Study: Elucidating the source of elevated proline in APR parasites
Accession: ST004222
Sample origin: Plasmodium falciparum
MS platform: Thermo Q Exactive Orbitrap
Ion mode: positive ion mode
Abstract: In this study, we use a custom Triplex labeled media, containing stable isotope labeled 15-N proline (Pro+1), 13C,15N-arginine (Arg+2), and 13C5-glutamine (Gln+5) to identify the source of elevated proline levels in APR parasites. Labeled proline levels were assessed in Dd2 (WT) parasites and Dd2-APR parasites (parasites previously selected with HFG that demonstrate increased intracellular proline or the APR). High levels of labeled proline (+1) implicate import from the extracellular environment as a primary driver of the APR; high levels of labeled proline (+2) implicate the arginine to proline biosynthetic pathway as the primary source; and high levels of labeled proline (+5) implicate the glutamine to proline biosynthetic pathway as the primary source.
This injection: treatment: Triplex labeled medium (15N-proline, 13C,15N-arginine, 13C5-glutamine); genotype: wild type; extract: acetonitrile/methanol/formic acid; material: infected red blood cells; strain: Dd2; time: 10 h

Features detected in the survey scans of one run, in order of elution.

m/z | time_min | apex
214.053 | 0.32 | 4.9e5
82.072 | 0.32 | 2.6e5
214.056 | 0.32 | 1.1e6
158.021 | 0.32 | 3.8e5
214.126 | 0.33 | 7.0e5
142.997 | 0.34 | 8.8e5
214.173 | 0.35 | 1.1e6
158.080 | 0.35 | 4.3e5
157.977 | 0.35 | 3.8e5
158.022 | 0.35 | 2.4e5
214.005 | 0.36 | 7.2e5
158.007 | 0.36 | 3.2e5
158.050 | 0.36 | 2.6e5
154.134 | 0.36 | 2.5e5
81.045 | 0.36 | 4.8e5
157.975 | 0.36 | 2.9e5
82.033 | 0.36 | 2.0e5
214.174 | 0.37 | 1.2e6
214.009 | 0.37 | 1.2e6
158.081 | 0.37 | 4.2e5
158.005 | 0.37 | 3.2e5
89.060 | 0.37 | 2.7e5
141.959 | 0.38 | 1.5e6
163.133 | 0.38 | 1.2e6
143.959 | 0.38 | 4.0e5
107.070 | 0.38 | 3.9e5
126.066 | 0.38 | 3.5e5
223.054 | 0.38 | 3.1e5
161.970 | 0.38 | 2.6e5
97.040 | 0.38 | 2.6e5
101.071 | 0.38 | 2.5e5
131.930 | 0.38 | 2.3e5
121.966 | 0.38 | 2.1e5
338.342 | 0.38 | 2.0e5
123.056 | 0.38 | 2.0e5
159.969 | 0.38 | 6.6e5
225.070 | 0.38 | 2.9e5
102.092 | 0.38 | 2.1e5
263.082 | 0.38 | 2.0e5
124.040 | 0.39 | 2.3e5
88.076 | 0.39 | 3.8e5
113.964 | 0.39 | 3.0e5
138.996 | 0.40 | 3.7e5
185.038 | 0.40 | 5.1e5
101.079 | 0.42 | 8.8e5
192.139 | 0.42 | 2.0e5
123.092 | 0.43 | 3.1e5
144.982 | 0.47 | 8.3e5
102.128 | 0.48 | 3.0e5
138.996 | 0.48 | 5.3e5
197.173 | 0.50 | 1.4e6
74.096 | 0.51 | 4.8e5
77.038 | 0.56 | 2.7e5
110.020 | 0.56 | 4.0e5
138.996 | 0.60 | 6.1e5
159.969 | 0.60 | 5.4e5
110.020 | 0.60 | 5.3e5
141.959 | 0.61 | 9.6e5
184.986 | 0.61 | 8.1e5
174.954 | 0.62 | 2.2e5
110.020 | 0.63 | 4.8e5
101.079 | 0.64 | 6.7e5
138.996 | 0.66 | 5.9e5
123.092 | 0.66 | 3.4e5
110.020 | 0.67 | 4.9e5
141.984 | 0.67 | 3.1e5
77.038 | 0.67 | 2.5e5
140.996 | 0.67 | 2.4e5
111.020 | 0.68 | 2.4e5
113.964 | 0.69 | 2.6e5
139.988 | 0.70 | 8.5e5
98.512 | 0.71 | 3.3e5
172.957 | 0.73 | 5.8e5
186.981 | 0.73 | 3.2e5
141.959 | 0.73 | 1.0e6
171.149 | 0.77 | 6.6e5
250.988 | 0.86 | 2.2e5
85.076 | 0.88 | 5.5e5
81.045 | 0.88 | 3.4e5
223.989 | 0.89 | 5.6e5
140.107 | 0.92 | 5.3e5
200.973 | 0.93 | 2.2e5
123.092 | 0.96 | 3.7e5
158.154 | 0.99 | 2.2e5
421.026 | 1.01 | 8.7e5
239.149 | 1.01 | 2.9e5
443.008 | 1.02 | 2.3e5
467.206 | 1.03 | 5.2e5
446.227 | 1.05 | 2.2e5
423.242 | 1.05 | 3.6e5
440.269 | 1.06 | 8.4e5
423.023 | 1.06 | 2.9e5
387.065 | 1.06 | 1.5e6
409.047 | 1.06 | 3.5e5
445.224 | 1.07 | 9.5e5
369.352 | 1.08 | 7.7e5
367.337 | 1.08 | 3.1e5
370.356 | 1.10 | 2.2e5
399.251 | 1.13 | 2.8e5
123.092 | 1.16 | 3.8e5
273.091 | 1.20 | 2.9e5
118.065 | 1.20 | 9.8e5
228.196 | 1.20 | 5.9e5
226.181 | 1.21 | 4.1e5
118.065 | 1.31 | 9.4e5
385.179 | 1.31 | 3.4e5
371.164 | 1.32 | 4.6e5
123.092 | 1.32 | 3.5e5
357.148 | 1.35 | 2.7e5
195.123 | 1.37 | 2.4e5
123.092 | 1.38 | 3.3e5
681.587 | 1.47 | 4.2e5
702.568 | 1.47 | 3.1e5
197.081 | 1.47 | 3.0e5
277.217 | 1.48 | 8.1e5
680.584 | 1.48 | 7.9e5
672.564 | 1.48 | 6.9e5
678.569 | 1.48 | 6.5e5
295.227 | 1.48 | 6.3e5
653.554 | 1.48 | 5.5e5
655.570 | 1.48 | 4.9e5
628.538 | 1.48 | 4.7e5
626.522 | 1.48 | 4.4e5
693.544 | 1.48 | 3.8e5
703.516 | 1.48 | 3.4e5
705.501 | 1.48 | 2.7e5
676.586 | 1.48 | 2.3e5
668.532 | 1.48 | 5.1e5
684.204 | 1.48 | 3.6e5
691.529 | 1.48 | 3.2e5
667.607 | 1.48 | 2.5e5
652.588 | 1.49 | 4.4e5
698.609 | 1.49 | 2.9e5
177.164 | 1.49 | 2.0e5
625.521 | 1.49 | 1.3e6
671.562 | 1.49 | 1.2e6
627.536 | 1.49 | 1.0e6
651.537 | 1.49 | 4.6e5
647.563 | 1.49 | 3.9e5
311.238 | 1.49 | 3.6e5
669.546 | 1.50 | 1.4e6
387.290 | 1.50 | 1.2e6
667.530 | 1.50 | 1.1e6
269.227 | 1.50 | 9.4e5
591.535 | 1.50 | 9.1e5
665.513 | 1.50 | 8.9e5
589.520 | 1.50 | 8.7e5
131.086 | 1.50 | 8.5e5
682.540 | 1.50 | 8.4e5
610.185 | 1.50 | 6.1e5
73.618 | 1.50 | 5.2e5
623.506 | 1.50 | 4.4e5
71.175 | 1.50 | 3.8e5
675.577 | 1.50 | 3.7e5
73.505 | 1.50 | 3.5e5
587.505 | 1.50 | 3.4e5
630.554 | 1.50 | 3.4e5
289.253 | 1.50 | 3.4e5
631.567 | 1.50 | 2.8e5
76.284 | 1.50 | 2.8e5
547.473 | 1.50 | 2.7e5
76.508 | 1.50 | 2.7e5
185.133 | 1.50 | 2.6e5
750.620 | 1.50 | 2.4e5
199.149 | 1.50 | 2.1e5
73.729 | 1.50 | 2.1e5
668.619 | 1.50 | 2.0e5
708.557 | 1.50 | 2.0e5
71.174 | 1.50 | 2.0e5
357.301 | 1.50 | 1.9e5
673.565 | 1.50 | 1.9e5
626.573 | 1.50 | 1.6e6
287.237 | 1.50 | 1.6e6
656.527 | 1.50 | 1.4e6
70.951 | 1.50 | 1.3e6
70.727 | 1.50 | 1.3e6
648.558 | 1.50 | 1.2e6
623.565 | 1.50 | 7.3e5
265.253 | 1.50 | 6.5e5
650.572 | 1.50 | 5.8e5
71.062 | 1.50 | 5.6e5
676.552 | 1.50 | 5.4e5
70.615 | 1.50 | 4.2e5
631.532 | 1.50 | 4.0e5
73.170 | 1.50 | 2.9e5
295.242 | 1.50 | 2.9e5
515.414 | 1.50 | 2.4e5
365.306 | 1.50 | 2.3e5
331.285 | 1.50 | 2.1e5
639.498 | 1.51 | 1.4e6
598.542 | 1.51 | 1.1e6
654.568 | 1.51 | 9.6e5
606.511 | 1.51 | 9.2e5
536.167 | 1.51 | 9.2e5
549.489 | 1.51 | 9.0e5
285.243 | 1.51 | 8.6e5
363.290 | 1.51 | 8.5e5
73.394 | 1.51 | 8.0e5
245.227 | 1.51 | 6.8e5
70.839 | 1.51 | 5.7e5
